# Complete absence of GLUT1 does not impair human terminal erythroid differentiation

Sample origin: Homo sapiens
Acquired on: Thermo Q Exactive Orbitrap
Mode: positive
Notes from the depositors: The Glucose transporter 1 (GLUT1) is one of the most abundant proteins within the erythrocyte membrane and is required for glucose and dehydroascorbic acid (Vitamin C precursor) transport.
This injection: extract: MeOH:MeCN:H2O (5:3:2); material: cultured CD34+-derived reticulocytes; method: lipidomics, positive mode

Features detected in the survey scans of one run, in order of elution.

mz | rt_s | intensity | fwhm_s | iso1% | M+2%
216.159 | 7 | 9.1e3 | 6 | - | -
908.237 | 8 | 1.3e4 | 7 | - | -
373.098 | 9 | 9.6e3 | 5 | - | -
459.285 | 9 | 8.8e3 | 5 | - | -
217.143 | 22 | 1.5e5 | 5 | - | -
183.974 | 22 | 1.5e5 | 8 | - | -
551.968 | 22 | 1.3e5 | 8 | - | -
246.181 | 22 | 1.2e5 | 8 | - | -
239.093 | 22 | 8.9e4 | 8 | - | -
362.985 | 23 | 1.5e5 | 12 | - | -
348.070 | 23 | 1.3e5 | 17 | - | -
384.966 | 23 | 1.3e5 | 8 | - | -
237.112 | 23 | 1.1e5 | 4 | - | -
441.224 | 23 | 8.8e4 | 14 | - | -
352.222 | 23 | 7.7e4 | 5 | - | -
266.234 | 23 | 6.8e4 | 12 | - | -
166.086 | 24 | 1.4e5 | 4 | - | -
184.073 | 24 | 1.2e5 | 14 | - | -
415.151 | 24 | 1.0e5 | 14 | - | -
299.157 | 24 | 9.7e4 | 15 | - | -
613.159 | 24 | 7.8e4 | 17 | - | -
499.245 | 24 | 5.8e4 | 19 | - | -
545.959 | 24 | 5.5e4 | 8 | - | -
148.060 | 24 | 4.9e4 | 17 | - | -
322.077 | 26 | 1.1e5 | 17 | - | -
505.198 | 26 | 1.1e5 | 14 | - | -
317.172 | 26 | 9.1e4 | 4 | - | -
229.047 | 26 | 6.9e4 | 29 | - | -
289.980 | 26 | 5.8e4 | 22 | - | -
147.113 | 27 | 1.4e5 | 31 | - | -
457.198 | 27 | 1.2e5 | 17 | - | -
322.993 | 27 | 8.9e4 | 38 | - | -
168.990 | 27 | 8.8e4 | 34 | - | -
163.112 | 28 | 1.0e5 | 4 | - | -
413.266 | 28 | 5.3e4 | 30 | - | -
206.027 | 28 | 4.8e4 | 47 | - | -
170.094 | 28 | 3.9e4 | 74 | - | -
331.130 | 28 | 3.8e4 | 6 | - | -
297.926 | 28 | 3.2e4 | 48 | - | -
508.989 | 30 | 5.3e4 | 23 | - | -
225.058 | 30 | 4.7e4 | 56 | - | -
136.062 | 30 | 3.4e4 | 120 | - | -
329.149 | 30 | 3.3e4 | 7 | - | -
239.127 | 31 | 5.4e4 | 8 | - | -
215.125 | 31 | 3.5e4 | 49 | - | -
248.004 | 31 | 2.7e4 | 26 | - | -
493.014 | 32 | 4.1e4 | 23 | - | -
487.188 | 32 | 3.7e4 | 17 | - | -
398.144 | 32 | 2.8e4 | 9 | - | -
524.964 | 32 | 2.7e4 | 25 | - | -
289.161 | 32 | 2.6e4 | 5 | - | -
331.209 | 32 | 2.3e4 | 43 | - | -
262.982 | 33 | 1.5e5 | 53 | - | -
451.209 | 33 | 1.1e5 | 7 | - | -
435.235 | 33 | 7.6e4 | 4 | - | -
426.986 | 33 | 7.1e4 | 31 | - | -
441.131 | 33 | 6.5e4 | 8 | - | -
222.005 | 33 | 5.9e4 | 55 | - | -
188.176 | 33 | 5.2e4 | 39 | - | -
180.978 | 33 | 4.9e4 | 53 | - | -
241.036 | 33 | 4.9e4 | 76 | - | -
362.759 | 33 | 3.2e4 | 12 | - | -
154.120 | 35 | 1.4e5 | 148 | - | -
362.957 | 35 | 6.0e4 | 45 | - | -
279.193 | 35 | 3.1e4 | 10 | - | -
296.928 | 35 | 2.7e4 | 52 | - | -
146.081 | 35 | 2.7e4 | 52 | - | -
452.998 | 35 | 2.1e4 | 17 | - | -
223.063 | 36 | 1.2e5 | 7 | - | -
227.128 | 37 | 1.3e5 | 5 | - | -
869.555 | 37 | 5.3e4 | 7 | - | -
243.218 | 37 | 4.9e4 | 51 | - | -
303.239 | 37 | 2.2e4 | 12 | - | -
429.040 | 37 | 2.0e4 | 17 | - | -
167.070 | 39 | 1.5e5 | 5 | - | -
149.060 | 39 | 7.2e4 | 7 | - | -
399.144 | 39 | 5.7e4 | 8 | - | -
277.216 | 39 | 3.0e4 | 10 | - | -
263.146 | 39 | 2.9e4 | 25 | - | -
304.966 | 39 | 1.9e4 | 29 | - | -
283.249 | 39 | 1.8e4 | 12 | - | -
280.954 | 40 | 4.9e4 | 49 | - | -
337.104 | 40 | 4.1e4 | 16 | - | -
258.237 | 40 | 2.3e4 | 27 | - | -
364.952 | 41 | 2.3e4 | 26 | - | -
233.190 | 41 | 1.7e4 | 22 | - | -
637.345 | 43 | 1.5e5 | 7 | - | -
415.211 | 43 | 1.3e5 | 4 | - | -
445.958 | 44 | 1.9e4 | 10 | - | -
359.326 | 45 | 7.2e4 | 5 | - | -
395.242 | 45 | 6.0e4 | 5 | - | -
167.048 | 45 | 5.4e4 | 76 | - | -
193.122 | 45 | 4.1e4 | 7 | - | -
169.133 | 45 | 3.2e4 | 57 | - | -
983.277 | 45 | 1.6e4 | 17 | - | -
146.165 | 46 | 1.5e5 | 95 | - | -
455.311 | 46 | 1.5e5 | 5 | - | -
379.247 | 46 | 9.9e4 | 5 | - | -
180.147 | 46 | 7.1e4 | 42 | - | -
433.198 | 46 | 4.9e4 | 5 | - | -
288.992 | 46 | 4.6e4 | 44 | - | -
128.107 | 46 | 3.5e4 | 132 | - | -
319.226 | 46 | 1.9e4 | 5 | - | -
198.989 | 46 | 1.6e4 | 21 | - | -
240.232 | 48 | 7.2e4 | 4 | - | -
297.169 | 48 | 3.4e4 | 5 | - | -
806.491 | 48 | 2.4e4 | 7 | - | -
444.960 | 48 | 2.0e4 | 20 | - | -
1179.208 | 48 | 2.0e4 | 49 | - | -
142.123 | 48 | 1.5e4 | 22 | - | -
269.233 | 49 | 3.1e4 | 26 | - | -
271.274 | 49 | 3.0e4 | 5 | - | -
241.049 | 49 | 2.1e4 | 50 | - | -
299.061 | 49 | 1.6e4 | 13 | - | -
184.045 | 50 | 2.5e4 | 64 | - | -
355.288 | 52 | 2.4e4 | 74 | - | -
363.156 | 52 | 2.1e4 | 39 | - | -
285.290 | 53 | 9.1e4 | 8 | - | -
325.201 | 53 | 6.3e4 | 5 | - | -
142.035 | 53 | 5.5e4 | 77 | - | -
227.233 | 53 | 2.8e4 | 31 | - | -
315.191 | 53 | 2.6e4 | 25 | - | -
309.182 | 53 | 1.7e4 | 10 | - | -
225.221 | 53 | 1.6e4 | 9 | - | -
222.038 | 53 | 1.6e4 | 17 | - | -
240.232 | 54 | 6.7e4 | 5 | - | -
222.055 | 54 | 4.8e4 | 63 | - | -
244.103 | 54 | 4.3e4 | 91 | - | -
215.223 | 54 | 2.6e4 | 35 | - | -
153.102 | 54 | 2.6e4 | 76 | - | -
129.139 | 54 | 1.9e4 | 43 | - | -
183.098 | 54 | 1.4e4 | 13 | - | -
271.227 | 56 | 9.8e4 | 18 | 19 | -
293.208 | 56 | 7.0e4 | 25 | - | -
183.061 | 56 | 4.1e4 | 85 | - | -
179.035 | 56 | 4.0e4 | 63 | - | -
235.050 | 56 | 3.6e4 | 52 | - | -
241.026 | 56 | 3.0e4 | 82 | - | -
181.033 | 56 | 1.7e4 | 17 | - | -
147.168 | 56 | 1.3e4 | 5 | - | -
206.077 | 57 | 2.9e4 | 57 | - | -
703.213 | 57 | 2.6e4 | 90 | - | -
1177.210 | 57 | 2.4e4 | 86 | - | -
380.134 | 57 | 1.3e4 | 10 | - | -
419.775 | 58 | 2.3e4 | 9 | - | -
139.915 | 58 | 1.5e4 | 18 | - | -
171.113 | 58 | 1.2e4 | 13 | - | -
158.013 | 59 | 5.1e4 | 91 | - | -
984.232 | 59 | 2.9e4 | 72 | 97 | -
838.541 | 59 | 1.9e4 | 8 | - | -
776.230 | 59 | 1.9e4 | 22 | - | -
261.184 | 59 | 1.8e4 | 9 | - | -
987.234 | 61 | 1.4e4 | 19 | - | -
1041.243 | 61 | 1.4e4 | 9 | 92 | -
267.279 | 62 | 1.3e5 | 6 | - | -
352.224 | 62 | 5.7e4 | 13 | - | -
156.149 | 62 | 3.0e4 | 55 | - | -
907.259 | 62 | 2.0e4 | 38 | - | -
184.170 | 62 | 1.7e4 | 13 | - | -
279.232 | 63 | 6.3e4 | 90 | - | -
161.066 | 63 | 5.1e4 | 108 | - | -
235.205 | 63 | 2.3e4 | 34 | - | -
243.119 | 63 | 1.7e4 | 27 | - | -
311.185 | 63 | 1.7e4 | 18 | - | -
265.179 | 65 | 7.1e4 | 47 | - | -
200.004 | 65 | 2.3e4 | 55 | - | -
237.221 | 65 | 1.7e4 | 30 | - | -
908.238 | 65 | 1.4e4 | 9 | - | -
143.154 | 66 | 1.4e5 | 38 | - | -
225.043 | 66 | 6.5e4 | 6 | - | -
299.061 | 66 | 6.0e4 | 5 | - | -
210.196 | 66 | 6.0e4 | 44 | - | -
224.063 | 66 | 5.3e4 | 8 | - | -
1118.241 | 66 | 3.0e4 | 129 | 71 | -
474.268 | 66 | 1.9e4 | 23 | - | -
229.143 | 66 | 1.8e4 | 42 | - | -
202.129 | 66 | 1.7e4 | 18 | - | -
178.123 | 66 | 1.4e4 | 38 | - | -
1022.305 | 66 | 1.3e4 | 17 | - | -
908.251 | 66 | 1.2e4 | 13 | - | -
140.002 | 67 | 1.6e5 | 96 | - | -
170.253 | 67 | 1.5e5 | 5 | - | -
212.237 | 67 | 1.1e5 | 5 | - | -
233.054 | 67 | 8.5e4 | 47 | - | -
185.082 | 67 | 8.0e4 | 90 | - | -
127.123 | 67 | 6.0e4 | 47 | - | -
198.196 | 67 | 5.8e4 | 43 | - | -
277.216 | 67 | 4.5e4 | 10 | - | -
155.118 | 67 | 2.3e4 | 61 | - | -
1055.297 | 67 | 2.2e4 | 38 | - | -
174.031 | 67 | 2.1e4 | 40 | - | -
630.193 | 67 | 2.1e4 | 51 | - | -
157.004 | 67 | 2.0e4 | 39 | - | -
202.994 | 67 | 1.9e4 | 40 | - | -
197.154 | 67 | 1.9e4 | 50 | - | -
211.169 | 67 | 1.6e4 | 26 | - | -
241.086 | 69 | 1.3e5 | 96 | - | -
228.220 | 69 | 9.8e4 | 44 | - | -
235.169 | 69 | 7.0e4 | 6 | - | -
161.096 | 69 | 4.4e4 | 12 | - | -
157.975 | 69 | 3.9e4 | 104 | - | -
166.051 | 69 | 3.9e4 | 78 | - | -
365.136 | 69 | 3.0e4 | 14 | - | -
704.211 | 69 | 2.6e4 | 50 | - | -
381.167 | 69 | 1.9e4 | 12 | - | -
445.120 | 69 | 1.9e4 | 33 | - | -
268.061 | 69 | 1.6e4 | 13 | - | -
159.970 | 69 | 1.6e4 | 38 | - | -
226.180 | 69 | 1.6e4 | 27 | - | -
197.117 | 69 | 1.4e4 | 13 | - | -
288.253 | 70 | 1.5e5 | 5 | - | -
541.352 | 70 | 5.5e4 | 9 | - | -
183.010 | 70 | 3.2e4 | 104 | - | -
253.180 | 70 | 1.8e4 | 35 | - | -
399.227 | 70 | 1.8e4 | 12 | - | -
487.188 | 70 | 1.6e4 | 18 | - | -
983.275 | 70 | 1.6e4 | 13 | - | -
313.236 | 70 | 1.3e4 | 8 | - | -
255.279 | 71 | 6.5e4 | 5 | - | -
176.983 | 71 | 4.5e4 | 103 | - | -
172.976 | 71 | 3.0e4 | 67 | - | -
203.076 | 71 | 1.7e4 | 42 | - | -
252.163 | 71 | 1.5e4 | 5 | - | -
968.206 | 72 | 2.1e4 | 9 | - | -
262.253 | 74 | 8.0e4 | 13 | - | -
491.796 | 74 | 4.5e4 | 5 | 72 | -
400.222 | 74 | 3.7e4 | 10 | - | -
272.258 | 74 | 2.7e4 | 17 | - | -
583.396 | 74 | 2.7e4 | 5 | - | -
1056.289 | 74 | 2.2e4 | 60 | - | -
574.278 | 74 | 1.9e4 | 9 | - | -
335.125 | 75 | 9.2e4 | 33 | 21 | -
509.326 | 75 | 6.6e4 | 5 | - | -
221.154 | 75 | 5.7e4 | 8 | - | -
351.099 | 75 | 5.1e4 | 40 | - | -
1116.242 | 75 | 3.1e4 | 108 | - | -
366.240 | 75 | 2.7e4 | 8 | - | -
360.229 | 75 | 2.7e4 | 8 | - | -
1054.297 | 75 | 2.1e4 | 35 | - | -
246.137 | 76 | 4.2e4 | 113 | - | -
295.190 | 76 | 1.6e4 | 16 | - | -
173.096 | 76 | 1.4e4 | 9 | - | -
317.115 | 78 | 1.2e5 | 7 | - | -
205.086 | 78 | 1.2e5 | 47 | - | -
219.211 | 78 | 4.3e4 | 7 | - | -
223.097 | 78 | 3.4e4 | 9 | - | -
232.036 | 78 | 1.9e4 | 27 | - | -
578.272 | 78 | 1.8e4 | 8 | - | -
239.200 | 78 | 1.6e4 | 30 | - | -
361.273 | 79 | 1.4e5 | 5 | - | -
550.277 | 79 | 1.0e5 | 14 | 30 | -
509.288 | 79 | 7.0e4 | 7 | - | -
576.370 | 79 | 5.7e4 | 4 | - | -
417.260 | 79 | 4.9e4 | 10 | - | -
190.012 | 79 | 4.7e4 | 47 | - | -
557.346 | 79 | 4.0e4 | 9 | - | -
531.272 | 79 | 2.2e4 | 12 | - | -
471.214 | 79 | 1.9e4 | 16 | - | -
255.159 | 79 | 1.6e4 | 8 | - | -
632.171 | 80 | 1.1e5 | 37 | - | -
290.269 | 80 | 5.6e4 | 60 | - | -
231.039 | 80 | 5.0e4 | 46 | - | -
239.223 | 80 | 2.2e4 | 37 | - | -
660.352 | 80 | 1.7e4 | 20 | - | -
676.234 | 80 | 1.7e4 | 7 | - | -
213.185 | 80 | 1.6e4 | 38 | - | -
449.337 | 80 | 1.5e4 | 9 | - | -
343.154 | 80 | 1.4e4 | 10 | - | -
248.065 | 82 | 7.0e4 | 51 | - | -
391.780 | 82 | 6.1e4 | 7 | - | -
782.552 | 82 | 5.4e4 | 8 | 60 | -
176.139 | 82 | 3.5e4 | 89 | - | -
145.133 | 82 | 3.2e4 | 117 | - | -
249.063 | 82 | 3.2e4 | 63 | - | -
175.985 | 82 | 3.0e4 | 73 | - | -
576.293 | 82 | 2.6e4 | 12 | - | -
250.061 | 82 | 2.4e4 | 46 | - | -
430.258 | 82 | 2.3e4 | 27 | - | -
228.159 | 82 | 2.1e4 | 64 | - | -
192.007 | 82 | 2.1e4 | 39 | - | -
233.034 | 82 | 1.9e4 | 34 | - | -
507.285 | 82 | 1.8e4 | 16 | - | -
1057.283 | 82 | 1.7e4 | 43 | - | -
192.109 | 82 | 1.7e4 | 25 | - | -
199.133 | 82 | 1.7e4 | 27 | - | -
144.102 | 82 | 1.5e4 | 34 | - | -
132.102 | 82 | 1.4e4 | 36 | - | -
291.253 | 83 | 1.3e5 | 5 | - | -
313.235 | 83 | 8.9e4 | 4 | - | -
233.190 | 83 | 2.9e4 | 7 | - | -
810.556 | 84 | 1.2e5 | 5 | - | -
269.211 | 84 | 7.5e4 | 31 | - | -
280.263 | 84 | 4.7e4 | 10 | - | -
846.548 | 84 | 4.5e4 | 10 | 52 | -
199.039 | 84 | 2.7e4 | 69 | - | -
169.122 | 84 | 1.5e4 | 5 | - | -
242.248 | 86 | 1.2e5 | 8 | - | -
766.530 | 86 | 1.2e5 | 5 | - | -
386.326 | 86 | 5.9e4 | 5 | - | -
633.174 | 86 | 4.8e4 | 35 | - | -
161.014 | 86 | 2.3e4 | 74 | - | -
175.001 | 86 | 1.9e4 | 16 | - | -
241.122 | 86 | 1.6e4 | 10 | - | -
371.196 | 86 | 1.5e4 | 8 | - | -
341.305 | 87 | 1.5e5 | 12 | 22 | -
363.289 | 87 | 1.4e5 | 4 | - | -
678.478 | 87 | 1.1e5 | 7 | - | -
722.504 | 87 | 1.1e5 | 5 | - | -
254.248 | 87 | 4.7e4 | 5 | - | -
253.252 | 87 | 4.6e4 | 9 | - | -
314.147 | 87 | 2.4e4 | 46 | - | -
528.295 | 87 | 2.4e4 | 13 | - | -
183.138 | 87 | 1.9e4 | 25 | - | -
239.200 | 87 | 1.9e4 | 16 | - | -
219.174 | 87 | 1.8e4 | 12 | - | -
211.169 | 87 | 1.6e4 | 17 | - | -
634.452 | 88 | 1.4e5 | 7 | - | -
321.240 | 88 | 9.6e4 | 13 | - | -
494.324 | 88 | 6.9e4 | 9 | - | -
418.211 | 88 | 5.7e4 | 8 | - | -
316.284 | 88 | 5.4e4 | 9 | - | -
247.242 | 88 | 5.1e4 | 9 | - | -
263.134 | 88 | 2.6e4 | 68 | - | -
337.213 | 88 | 2.4e4 | 16 | - | -
245.227 | 88 | 2.1e4 | 10 | - | -
185.117 | 88 | 1.9e4 | 55 | - | -
452.277 | 89 | 1.5e5 | 7 | - | -
590.426 | 89 | 1.3e5 | 7 | - | -
387.289 | 89 | 1.2e5 | 5 | - | -
616.176 | 89 | 1.1e5 | 67 | 37 | -
281.247 | 89 | 8.6e4 | 9 | - | -
272.258 | 89 | 5.9e4 | 7 | - | -
535.303 | 89 | 5.1e4 | 5 | - | -
263.237 | 89 | 5.0e4 | 16 | - | -
638.389 | 89 | 3.4e4 | 14 | - | -
351.243 | 89 | 2.9e4 | 8 | - | -
504.348 | 89 | 2.3e4 | 24 | - | -
265.252 | 89 | 2.3e4 | 22 | - | -
220.028 | 89 | 2.0e4 | 50 | - | -
219.054 | 89 | 1.8e4 | 30 | - | -
141.091 | 89 | 1.8e4 | 57 | - | -
546.400 | 91 | 1.3e5 | 7 | - | -
299.062 | 91 | 1.2e5 | 4 | - | -
559.303 | 91 | 8.0e4 | 5 | - | -
475.302 | 91 | 7.4e4 | 5 | - | -
574.316 | 91 | 5.3e4 | 14 | 39 | -
372.101 | 91 | 4.9e4 | 4 | - | -
245.141 | 91 | 3.6e4 | 100 | - | -
1176.209 | 91 | 2.5e4 | 68 | - | -
217.025 | 91 | 2.3e4 | 47 | - | -
413.231 | 91 | 1.9e4 | 20 | - | -
262.150 | 91 | 1.9e4 | 52 | - | -
482.324 | 92 | 1.5e5 | 4 | - | -
541.292 | 92 | 1.2e5 | 4 | - | -
341.109 | 92 | 1.1e5 | 5 | - | -
642.342 | 92 | 5.6e4 | 13 | 45 | -
388.342 | 92 | 3.3e4 | 8 | - | -
260.080 | 92 | 3.1e4 | 102 | - | -
318.300 | 92 | 3.1e4 | 22 | - | -
419.315 | 92 | 2.9e4 | 25 | - | -
267.231 | 92 | 2.1e4 | 40 | - | -
245.233 | 92 | 1.9e4 | 60 | - | -
239.128 | 92 | 1.7e4 | 14 | - | -
178.123 | 92 | 1.7e4 | 12 | - | -
269.175 | 92 | 1.6e4 | 12 | - | -
1051.714 | 93 | 1.3e5 | 9 | 61 | 21
732.546 | 93 | 1.1e5 | 4 | - | -
578.308 | 93 | 3.7e4 | 9 | - | -
543.328 | 93 | 3.5e4 | 10 | - | -
158.118 | 93 | 2.2e4 | 73 | - | -
388.253 | 93 | 2.0e4 | 8 | - | -
237.221 | 93 | 1.8e4 | 12 | - | -
688.520 | 95 | 1.5e5 | 5 | - | -
327.251 | 95 | 8.5e4 | 9 | - | -
511.303 | 95 | 7.0e4 | 7 | - | -
458.347 | 95 | 5.2e4 | 8 | - | -
240.268 | 95 | 4.7e4 | 7 | - | -
403.231 | 95 | 4.4e4 | 13 | - | -
227.201 | 95 | 4.0e4 | 122 | - | -
369.125 | 95 | 3.9e4 | 22 | - | -
177.043 | 95 | 3.9e4 | 136 | - | -
490.316 | 95 | 3.7e4 | 26 | - | -
199.169 | 95 | 3.6e4 | 83 | - | -
181.065 | 95 | 2.1e4 | 48 | - | -
158.154 | 95 | 2.0e4 | 51 | - | -
267.195 | 95 | 1.7e4 | 39 | - | -
202.129 | 95 | 1.7e4 | 25 | - | -
466.329 | 96 | 8.9e4 | 7 | - | -
561.319 | 96 | 7.3e4 | 7 | - | -
406.271 | 96 | 3.4e4 | 9 | - | -
199.133 | 96 | 2.0e4 | 14 | - | -
704.212 | 96 | 1.9e4 | 8 | - | -
300.290 | 97 | 1.3e5 | 7 | - | -
508.340 | 97 | 5.0e4 | 8 | - | -
570.355 | 97 | 5.0e4 | 10 | - | -
543.308 | 97 | 4.7e4 | 8 | - | -
283.226 | 97 | 2.6e4 | 43 | - | -
1095.627 | 99 | 8.5e4 | 4 | - | -
702.399 | 99 | 4.3e4 | 10 | - | -
394.271 | 100 | 4.4e4 | 10 | - | -
